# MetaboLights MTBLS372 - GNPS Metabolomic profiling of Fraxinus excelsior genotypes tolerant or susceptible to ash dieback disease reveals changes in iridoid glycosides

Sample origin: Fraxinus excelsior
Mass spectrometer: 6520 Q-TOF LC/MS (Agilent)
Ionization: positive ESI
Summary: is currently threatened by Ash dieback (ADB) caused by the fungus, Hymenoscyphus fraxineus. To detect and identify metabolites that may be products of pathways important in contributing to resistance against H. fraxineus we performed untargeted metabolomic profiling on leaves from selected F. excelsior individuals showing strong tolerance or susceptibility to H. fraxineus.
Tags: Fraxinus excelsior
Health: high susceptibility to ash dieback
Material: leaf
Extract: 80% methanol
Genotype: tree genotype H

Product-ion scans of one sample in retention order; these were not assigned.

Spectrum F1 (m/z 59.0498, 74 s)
mz=40.494 int=0.06 / mz=40.524 int=0.02 / mz=41.039 int=0.20 / mz=42.031 int=0.01 / mz=43.019 int=0.06 / mz=43.052 int=0.05 / mz=44.034 int=0.01 / mz=56.968 int=0.02 / mz=59.049 int=1.00

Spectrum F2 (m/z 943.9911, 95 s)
mz=136.058 int=1.00 / mz=136.088 int=0.39 / mz=247.766 int=0.21 / mz=271.989 int=0.37 / mz=286.127 int=0.19 / mz=376.715 int=0.29 / mz=376.760 int=0.24 / mz=410.125 int=0.21 / mz=411.919 int=0.19 / mz=454.884 int=0.50 / mz=500.575 int=0.20 / mz=516.710 int=0.23 / mz=589.972 int=0.24 / mz=703.679 int=0.43 / mz=727.598 int=0.25 / mz=727.645 int=0.20 / mz=745.905 int=0.24 / mz=802.300 int=0.31 / mz=808.806 int=0.19 / mz=811.483 int=0.19 / mz=828.865 int=0.35 / mz=937.115 int=0.21

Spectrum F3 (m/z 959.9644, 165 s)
mz=40.961 int=1.00 / mz=120.871 int=0.05 / mz=274.321 int=0.08 / mz=275.057 int=0.05 / mz=503.505 int=0.05 / mz=534.889 int=0.06 / mz=642.602 int=0.07 / mz=669.383 int=0.05 / mz=783.260 int=0.05 / mz=883.969 int=0.08 / mz=886.560 int=0.05

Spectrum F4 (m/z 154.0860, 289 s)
mz=42.040 int=0.04 / mz=54.982 int=0.04 / mz=55.054 int=0.02 / mz=56.964 int=0.03 / mz=71.011 int=0.03 / mz=77.983 int=0.04 / mz=82.980 int=0.14 / mz=83.048 int=0.06 / mz=86.991 int=0.04 / mz=91.056 int=0.42 / mz=95.047 int=0.02 / mz=119.047 int=0.14 / mz=137.059 int=1.00 / mz=138.059 int=0.09 / mz=138.103 int=0.03 / mz=138.949 int=0.10

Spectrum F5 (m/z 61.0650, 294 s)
mz=40.493 int=1.00 / mz=40.535 int=0.08 / mz=40.550 int=0.04 / mz=41.012 int=0.47 / mz=41.046 int=0.06 / mz=41.088 int=0.04 / mz=43.051 int=0.13 / mz=44.016 int=0.21 / mz=44.058 int=0.16 / mz=49.005 int=0.22

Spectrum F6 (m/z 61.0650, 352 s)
mz=40.496 int=1.00 / mz=40.533 int=0.06 / mz=40.713 int=0.04 / mz=41.000 int=0.15 / mz=41.036 int=0.10 / mz=41.049 int=0.07 / mz=43.053 int=0.31 / mz=43.084 int=0.07 / mz=43.254 int=0.05 / mz=43.898 int=0.05 / mz=44.014 int=0.12 / mz=44.057 int=0.03 / mz=45.986 int=0.11 / mz=56.220 int=0.08 / mz=58.875 int=0.04

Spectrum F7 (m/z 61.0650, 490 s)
mz=40.494 int=0.51 / mz=40.524 int=0.07 / mz=41.038 int=0.11 / mz=42.772 int=0.03 / mz=43.015 int=0.15 / mz=43.056 int=1.00 / mz=43.095 int=0.10 / mz=43.114 int=0.03 / mz=44.058 int=0.14 / mz=50.962 int=0.03 / mz=56.965 int=0.09 / mz=59.079 int=0.03

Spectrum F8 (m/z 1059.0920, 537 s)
mz=121.063 int=1.00 / mz=121.161 int=0.03 / mz=122.068 int=0.13 / mz=138.090 int=0.66 / mz=139.086 int=0.03 / mz=565.951 int=0.02 / mz=922.013 int=0.21 / mz=923.016 int=0.05

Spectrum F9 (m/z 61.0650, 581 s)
mz=40.494 int=0.25 / mz=41.039 int=0.20 / mz=41.304 int=0.09 / mz=41.492 int=0.36 / mz=41.522 int=0.08 / mz=41.569 int=0.06 / mz=43.055 int=1.00 / mz=43.100 int=0.15 / mz=43.167 int=0.07 / mz=43.179 int=0.11 / mz=44.013 int=0.22 / mz=44.711 int=0.08 / mz=49.981 int=0.06 / mz=56.961 int=0.49 / mz=56.997 int=0.05 / mz=57.020 int=0.06 / mz=58.813 int=0.05

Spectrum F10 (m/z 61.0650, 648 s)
mz=40.495 int=1.00 / mz=40.525 int=0.14 / mz=40.605 int=0.07 / mz=41.039 int=0.16 / mz=43.056 int=0.64 / mz=43.163 int=0.06 / mz=43.216 int=0.05 / mz=43.484 int=0.05 / mz=44.125 int=0.05 / mz=47.514 int=0.13 / mz=48.929 int=0.11 / mz=48.999 int=0.24

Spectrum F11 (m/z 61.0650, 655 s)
mz=40.495 int=1.00 / mz=40.528 int=0.09 / mz=40.550 int=0.06 / mz=40.588 int=0.03 / mz=40.776 int=0.04 / mz=41.039 int=0.25 / mz=41.067 int=0.03 / mz=41.309 int=0.05 / mz=42.492 int=0.04 / mz=43.021 int=0.08 / mz=43.057 int=0.48 / mz=43.090 int=0.05 / mz=43.113 int=0.04 / mz=43.953 int=0.06 / mz=44.016 int=0.14 / mz=44.040 int=0.04 / mz=47.901 int=0.06 / mz=48.999 int=0.48 / mz=49.048 int=0.04

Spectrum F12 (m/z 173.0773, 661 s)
mz=72.989 int=0.11 / mz=74.933 int=0.07 / mz=78.998 int=0.08 / mz=80.953 int=0.12 / mz=84.962 int=0.21 / mz=97.950 int=0.12 / mz=97.974 int=0.07 / mz=110.098 int=0.15 / mz=113.945 int=0.41 / mz=115.041 int=0.18 / mz=115.950 int=0.09 / mz=116.971 int=0.23 / mz=125.997 int=0.10 / mz=130.083 int=0.08 / mz=131.927 int=0.27 / mz=132.004 int=0.35 / mz=133.009 int=0.08 / mz=133.923 int=0.15 / mz=138.952 int=0.08 / mz=156.962 int=0.38 / mz=157.961 int=0.17 / mz=173.076 int=1.00

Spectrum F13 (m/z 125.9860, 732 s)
mz=40.972 int=0.17 / mz=42.032 int=0.23 / mz=43.020 int=0.18 / mz=43.052 int=0.18 / mz=46.036 int=0.06 / mz=47.049 int=0.20 / mz=49.001 int=0.16 / mz=56.058 int=0.07 / mz=69.071 int=0.09 / mz=72.957 int=0.10 / mz=78.023 int=0.18 / mz=80.947 int=0.06 / mz=83.033 int=0.19 / mz=84.028 int=0.05 / mz=84.076 int=0.08 / mz=84.962 int=1.00 / mz=85.964 int=0.05 / mz=86.955 int=0.06 / mz=87.083 int=0.11 / mz=98.029 int=0.17 / mz=108.046 int=0.25 / mz=109.047 int=0.06

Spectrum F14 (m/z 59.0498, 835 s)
mz=40.494 int=0.12 / mz=41.038 int=0.09 / mz=41.067 int=0.01 / mz=41.489 int=0.02 / mz=42.036 int=0.04 / mz=43.053 int=0.10 / mz=44.011 int=0.02 / mz=59.050 int=1.00

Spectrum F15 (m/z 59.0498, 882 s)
mz=40.495 int=0.26 / mz=40.552 int=0.02 / mz=41.040 int=0.15 / mz=41.098 int=0.01 / mz=42.035 int=0.04 / mz=42.111 int=0.01 / mz=43.051 int=0.01 / mz=44.024 int=0.01 / mz=44.053 int=0.02 / mz=59.050 int=1.00

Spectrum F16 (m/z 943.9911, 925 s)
mz=112.998 int=0.04 / mz=137.069 int=0.04 / mz=138.066 int=0.09 / mz=316.053 int=0.06 / mz=422.171 int=0.05 / mz=422.440 int=0.03 / mz=422.932 int=0.08 / mz=531.947 int=0.04 / mz=532.219 int=0.03 / mz=652.117 int=0.09 / mz=660.947 int=0.04 / mz=693.665 int=0.06 / mz=745.464 int=0.03 / mz=752.979 int=0.09 / mz=757.645 int=0.04 / mz=807.987 int=0.04 / mz=828.628 int=0.04 / mz=846.603 int=0.04 / mz=852.214 int=0.04 / mz=911.499 int=0.04 / mz=935.810 int=0.12 / mz=943.985 int=1.00

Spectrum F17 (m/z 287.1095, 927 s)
mz=70.066 int=0.07 / mz=85.064 int=0.04 / mz=90.979 int=0.15 / mz=97.034 int=0.05 / mz=105.066 int=0.05 / mz=129.052 int=0.10 / mz=150.907 int=0.12 / mz=164.905 int=0.09 / mz=166.966 int=0.11 / mz=183.069 int=0.04 / mz=191.939 int=0.05 / mz=192.904 int=0.04 / mz=204.924 int=0.03 / mz=210.869 int=0.06 / mz=222.917 int=0.06 / mz=226.897 int=0.06 / mz=231.897 int=0.06 / mz=232.004 int=0.03 / mz=234.934 int=0.04 / mz=253.212 int=0.04 / mz=284.928 int=0.05 / mz=287.109 int=1.00

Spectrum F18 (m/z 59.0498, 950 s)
mz=40.494 int=0.12 / mz=41.038 int=0.04 / mz=42.036 int=0.05 / mz=43.020 int=0.03 / mz=43.054 int=0.04 / mz=59.049 int=1.00

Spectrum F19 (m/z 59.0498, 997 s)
mz=40.494 int=0.12 / mz=41.038 int=0.10 / mz=42.039 int=0.01 / mz=43.017 int=0.01 / mz=57.029 int=0.01 / mz=59.049 int=1.00

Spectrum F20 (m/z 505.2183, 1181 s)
mz=146.059 int=0.08 / mz=147.058 int=0.02 / mz=188.068 int=1.00 / mz=188.190 int=0.03 / mz=189.072 int=0.11 / mz=205.095 int=0.21 / mz=206.098 int=0.02

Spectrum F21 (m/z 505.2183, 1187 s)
mz=118.067 int=0.02 / mz=146.060 int=0.07 / mz=188.071 int=1.00 / mz=188.191 int=0.04 / mz=189.075 int=0.13 / mz=205.099 int=0.20 / mz=206.100 int=0.03

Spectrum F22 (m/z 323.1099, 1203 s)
mz=81.032 int=0.04 / mz=81.059 int=0.02 / mz=85.027 int=0.10 / mz=85.052 int=0.05 / mz=85.081 int=0.01 / mz=102.016 int=0.07 / mz=109.018 int=0.01 / mz=127.031 int=0.05 / mz=129.054 int=0.06 / mz=129.095 int=0.02 / mz=144.983 int=0.01 / mz=145.040 int=0.02 / mz=158.995 int=0.03 / mz=163.034 int=0.10 / mz=165.047 int=0.03 / mz=166.048 int=0.04 / mz=179.044 int=0.03 / mz=195.022 int=0.02 / mz=211.068 int=0.02 / mz=225.028 int=0.01 / mz=263.052 int=0.02 / mz=323.105 int=1.00

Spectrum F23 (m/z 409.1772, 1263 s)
mz=67.053 int=0.01 / mz=91.962 int=0.01 / mz=161.052 int=0.01 / mz=164.044 int=0.01 / mz=180.065 int=0.02 / mz=204.037 int=0.01 / mz=228.066 int=0.01 / mz=251.083 int=0.01 / mz=298.140 int=0.01 / mz=305.112 int=0.02 / mz=323.112 int=0.03 / mz=342.101 int=0.01 / mz=365.127 int=0.06 / mz=366.115 int=0.04 / mz=369.347 int=0.01 / mz=393.057 int=0.01 / mz=407.333 int=0.01 / mz=409.180 int=1.00

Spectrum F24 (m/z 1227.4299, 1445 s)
mz=445.139 int=0.13 / mz=446.146 int=0.04 / mz=463.154 int=0.08 / mz=464.160 int=0.02 / mz=625.207 int=1.00 / mz=626.209 int=0.32 / mz=627.210 int=0.06

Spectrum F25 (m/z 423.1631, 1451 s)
mz=135.078 int=0.03 / mz=151.037 int=0.16 / mz=165.052 int=1.00 / mz=165.165 int=0.04 / mz=166.055 int=0.10 / mz=175.037 int=0.03 / mz=181.083 int=0.04 / mz=199.094 int=0.05 / mz=331.115 int=0.28 / mz=332.117 int=0.05

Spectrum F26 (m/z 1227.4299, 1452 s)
mz=445.142 int=0.11 / mz=446.144 int=0.04 / mz=463.155 int=0.10 / mz=464.161 int=0.02 / mz=625.206 int=1.00 / mz=625.424 int=0.03 / mz=626.209 int=0.28 / mz=627.205 int=0.07

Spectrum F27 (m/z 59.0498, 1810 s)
mz=41.038 int=0.07 / mz=42.039 int=0.04 / mz=42.069 int=0.01 / mz=43.017 int=0.12 / mz=43.053 int=0.03 / mz=43.076 int=0.02 / mz=59.050 int=1.00

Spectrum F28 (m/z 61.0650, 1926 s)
mz=41.260 int=0.09 / mz=43.053 int=1.00 / mz=43.102 int=0.04 / mz=43.270 int=0.05 / mz=43.370 int=0.05 / mz=43.426 int=0.04 / mz=50.049 int=0.04 / mz=52.817 int=0.04 / mz=56.657 int=0.04

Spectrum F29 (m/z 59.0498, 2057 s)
mz=41.037 int=0.05 / mz=42.332 int=0.02 / mz=43.016 int=0.22 / mz=43.054 int=0.04 / mz=59.050 int=1.00

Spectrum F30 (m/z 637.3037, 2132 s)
mz=337.021 int=0.04 / mz=393.087 int=0.06 / mz=394.085 int=0.02 / mz=441.260 int=0.03 / mz=475.292 int=0.07 / mz=489.292 int=0.12 / mz=525.177 int=0.11 / mz=526.177 int=0.05 / mz=533.320 int=0.16 / mz=534.320 int=0.03 / mz=547.338 int=0.25 / mz=548.336 int=0.06 / mz=581.244 int=0.25 / mz=581.358 int=1.00 / mz=581.569 int=0.03 / mz=582.243 int=0.14 / mz=582.360 int=0.33 / mz=583.241 int=0.04 / mz=583.363 int=0.03 / mz=621.382 int=0.06 / mz=622.392 int=0.05 / mz=637.300 int=0.07

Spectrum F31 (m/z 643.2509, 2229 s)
mz=89.072 int=0.01 / mz=90.060 int=0.01 / mz=117.091 int=0.01 / mz=133.081 int=0.01 / mz=163.097 int=0.02 / mz=164.038 int=0.01 / mz=200.109 int=0.01 / mz=501.184 int=0.01 / mz=626.562 int=0.01 / mz=628.569 int=0.01 / mz=643.251 int=1.00
